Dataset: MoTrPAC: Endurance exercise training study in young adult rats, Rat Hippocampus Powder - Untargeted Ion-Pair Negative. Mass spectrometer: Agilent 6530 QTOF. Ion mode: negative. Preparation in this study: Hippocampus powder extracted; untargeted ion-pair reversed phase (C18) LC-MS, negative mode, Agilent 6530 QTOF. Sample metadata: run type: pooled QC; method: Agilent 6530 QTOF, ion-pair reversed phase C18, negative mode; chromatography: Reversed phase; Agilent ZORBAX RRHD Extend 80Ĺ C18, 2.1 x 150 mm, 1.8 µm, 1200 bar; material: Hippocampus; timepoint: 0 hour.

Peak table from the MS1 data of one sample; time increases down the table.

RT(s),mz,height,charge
884,494.332,3.0e3,-
884,871.245,2.4e3,-
884,526.316,1.8e3,-
884,668.627,1.2e3,-
884,542.307,1.2e3,-
884,788.613,9.8e2,-
885,914.071,4.8e3,-
885,760.203,4.8e3,1
885,730.620,2.8e3,-
885,731.622,2.2e3,1
885,529.294,1.9e3,-
885,868.274,1.9e3,-
885,497.314,1.5e3,-
885,528.474,1.3e3,-
885,865.296,1.3e3,-
885,1092.659,1.1e3,-
886,640.252,4.5e3,1
886,845.181,2.8e3,1
886,507.274,2.7e3,-
886,1003.601,2.6e3,1
886,533.286,2.5e3,-
886,672.250,2.3e3,-
886,1047.629,2.2e3,-
886,545.281,1.9e3,-
886,930.158,1.9e3,-
886,637.279,1.8e3,-
886,667.624,1.7e3,-
886,1015.133,1.6e3,-
886,967.460,1.6e3,1
886,485.279,1.6e3,-
886,1138.657,1.5e3,1
886,1100.111,1.4e3,-
886,648.317,1.4e3,-
886,1175.564,1.3e3,-
886,316.921,1.1e3,-
886,882.619,1.1e3,-
887,959.574,4.7e3,-
887,1050.602,4.3e3,-
887,522.302,4.0e3,1
887,253.216,3.7e3,-
